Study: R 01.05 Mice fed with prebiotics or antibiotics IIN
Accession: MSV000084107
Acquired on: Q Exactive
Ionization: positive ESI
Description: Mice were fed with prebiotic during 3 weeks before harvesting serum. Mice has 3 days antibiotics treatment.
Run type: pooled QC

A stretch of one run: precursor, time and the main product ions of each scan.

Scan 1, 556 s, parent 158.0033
(55.9353;55), (78.9979;148), (97.0083;629), (106.9926;484), (112.1133;41)
(120.0241;98), (125.0030;1000), (130.0081;119), (148.0187;196), (158.0027;43)

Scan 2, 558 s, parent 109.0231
(67.0550;1000), (68.0503;516), (72.9380;437), (87.0051;379)

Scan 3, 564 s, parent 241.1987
(55.0552;45), (57.0710;41), (75.0270;410), (93.0374;1000), (116.0535;161)
(241.1990;336)

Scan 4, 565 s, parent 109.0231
(55.9355;662), (67.0552;1000), (68.0503;823), (70.9428;378), (72.9380;721)
(81.0707;400), (82.0654;421), (87.0048;693), (90.9489;654)

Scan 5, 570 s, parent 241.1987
(57.0709;51), (75.0270;422), (93.0374;1000), (115.0579;47), (116.0532;204)
(241.1989;273)

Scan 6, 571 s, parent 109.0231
(53.9965;380), (67.0551;1000), (68.0503;776), (72.9379;575)

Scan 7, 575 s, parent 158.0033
(55.9353;56), (78.9979;182), (97.0085;752), (106.9927;528), (120.0241;100)
(125.0031;1000), (130.0082;158), (141.0189;70), (148.0192;195), (158.0031;66)

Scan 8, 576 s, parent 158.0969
(55.9353;62), (58.0661;44), (78.9980;150), (97.0083;480), (106.9927;361)
(120.0241;72), (125.0031;787), (130.0085;133), (141.0186;71), (148.0187;127)
(158.0969;1000)

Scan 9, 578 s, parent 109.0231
(67.0551;854), (68.0503;605), (72.9380;497), (81.0709;378), (87.0051;1000)
(90.9486;445)

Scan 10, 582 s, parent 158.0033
(55.9354;46), (78.9980;159), (97.0084;715), (106.9927;486), (120.0242;119)
(125.0031;1000), (130.0084;174), (141.0185;50), (148.0190;194), (158.0032;42)

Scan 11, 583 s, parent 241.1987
(75.0269;370), (81.0711;40), (93.0374;1000), (115.0580;53), (116.0530;173)
(200.2010;40), (241.1988;249)

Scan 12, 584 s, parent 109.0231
(67.0551;533), (68.0504;1000), (72.9381;392), (86.0069;276), (87.0050;568)

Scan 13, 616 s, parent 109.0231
(55.9354;391), (67.0551;591), (68.0503;800), (72.9381;1000), (87.0050;453)
(90.0796;356), (90.9484;545)

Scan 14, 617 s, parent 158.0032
(55.9354;43), (70.0659;44), (78.9979;163), (97.0082;614), (106.9926;437)
(112.1125;46), (120.0240;116), (125.0030;1000), (130.0080;155), (141.0186;87)
(148.0189;181), (158.0035;48)

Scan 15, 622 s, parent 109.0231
(62.0600;419), (67.0551;646), (68.0503;1000), (70.9428;781), (72.9380;947)
(81.0704;615), (87.0048;629), (87.8715;409), (90.9485;475)

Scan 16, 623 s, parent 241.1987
(75.0270;411), (93.0374;1000), (116.0533;233), (200.2019;71), (241.1989;276)

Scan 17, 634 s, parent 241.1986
(57.0708;61), (75.0270;385), (88.0764;42), (93.0374;1000), (115.0579;75)
(116.0531;208), (200.2012;296), (241.1984;321)

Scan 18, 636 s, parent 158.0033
(55.9354;78), (56.0504;46), (74.9385;45), (76.9339;49), (78.9979;145)
(97.0084;735), (106.9926;555), (117.9601;54), (120.0238;121), (125.0030;1000)
(130.0085;175), (141.0187;105), (148.0188;218)

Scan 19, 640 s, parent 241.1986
(55.0553;46), (57.0709;51), (75.0270;434), (93.0374;1000), (115.0580;51)
(116.0532;271), (200.2019;220), (241.1982;245)

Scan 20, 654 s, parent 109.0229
(67.0552;716), (68.0504;785), (69.0614;506), (70.9426;512), (71.9412;578)
(72.9382;1000), (87.0046;499), (90.9483;702)

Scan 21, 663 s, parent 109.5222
(55.4420;434), (55.5816;424), (59.8182;482), (68.7822;847), (72.9381;1000)
(77.6974;464), (87.0051;548)

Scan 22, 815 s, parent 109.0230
(54.7769;498), (68.0503;1000), (68.7521;769), (72.9381;895), (80.7188;473)

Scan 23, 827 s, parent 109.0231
(68.0507;1000), (69.0583;632), (72.9381;886), (87.0051;544)

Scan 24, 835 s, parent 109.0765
(68.0504;42), (72.9380;30), (87.0047;18), (109.0765;1000)

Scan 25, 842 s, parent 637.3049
(55.0551;109), (57.0707;932), (83.0499;764), (86.0970;123), (91.0549;122)
(94.1128;59), (105.0700;102), (105.1447;58), (116.9343;62), (119.0853;68)
(140.0331;63), (141.0701;134), (147.1164;403), (151.0146;60), (164.1791;61)
(175.0161;81), (184.0730;110), (239.0471;129), (282.9001;60), (337.0232;552)
(393.0851;239), (469.1188;124), (525.1799;224), (581.2435;108), (637.3056;1000)

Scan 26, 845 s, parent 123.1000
(54.9490;7), (73.0928;7), (80.0586;9), (83.0613;28), (123.1005;1000)

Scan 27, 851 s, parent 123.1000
(82.0657;10), (83.0609;28), (123.1002;1000)

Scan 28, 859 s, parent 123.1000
(81.0707;8), (83.0611;27), (111.0784;6), (123.1003;1000)

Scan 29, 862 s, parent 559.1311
(53.0067;24), (114.8571;25), (131.1589;22), (288.0081;24), (559.1313;1000)

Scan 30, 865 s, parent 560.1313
(67.0551;56), (69.0910;58), (71.8981;44), (139.1539;44), (278.1583;47)
(465.3191;63), (524.7493;50), (531.4912;52), (560.1323;1000)

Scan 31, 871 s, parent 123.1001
(68.9041;6), (69.0313;6), (82.0532;25), (83.0610;21), (108.0773;6)
(123.1001;1000)

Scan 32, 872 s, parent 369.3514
(55.0551;147), (57.0707;140), (67.0550;204), (69.0707;207), (71.0863;85)
(79.0549;83), (81.0706;402), (83.0863;132), (85.1020;32), (91.0547;92)
(93.0704;150), (95.0861;279), (97.1017;77), (105.0703;172), (107.0858;117)
(109.1016;253), (111.1172;66), (119.0859;107), (121.1015;94), (123.1171;71)
(133.1017;114), (135.1169;180), (147.1171;295), (149.1324;79), (159.1169;37)
(161.1328;166), (175.1485;74), (189.1638;39), (193.1963;29), (215.1784;46)
(229.1950;30), (233.2267;41), (243.2096;49), (247.2451;29), (273.2576;31)
(369.3515;1000)

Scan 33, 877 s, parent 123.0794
(52.9320;529), (57.0820;460), (80.0582;518), (81.0708;565), (82.0532;820)
(82.0653;570), (83.0610;1000), (107.1349;514), (108.0764;553), (114.8540;504)

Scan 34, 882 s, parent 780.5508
(55.0551;183), (56.0503;80), (57.0708;413), (67.0550;413), (69.0707;137)
(71.0738;193), (71.0864;222), (79.0551;76), (81.0706;378), (83.0863;89)
(85.1018;86), (86.0971;1000), (93.0706;65), (95.0861;291), (97.1016;48)
(104.1076;62), (109.1016;87), (133.1018;41), (146.9819;936), (184.0739;75)
(188.0085;44), (780.5503;522)

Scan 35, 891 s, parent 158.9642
(58.0660;82), (72.0452;97), (72.0815;110), (90.9773;1000)

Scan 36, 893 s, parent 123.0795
(82.0533;1000), (82.0737;431), (83.0611;931), (118.0013;426)

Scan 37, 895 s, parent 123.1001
(66.9014;6), (82.0533;17), (82.0657;8), (82.0739;7), (83.0610;17)
(123.1002;1000)

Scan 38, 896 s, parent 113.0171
(57.9096;388), (58.0659;956), (71.0498;397), (83.0612;1000)

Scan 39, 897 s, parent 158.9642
(58.0660;40), (72.0452;134), (72.0816;71), (90.9773;1000)

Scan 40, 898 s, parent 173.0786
(58.0660;96), (86.0973;147), (90.9773;216), (100.1125;85), (102.0555;95)
(128.1433;78), (132.0811;218), (145.0979;114), (173.0785;1000)
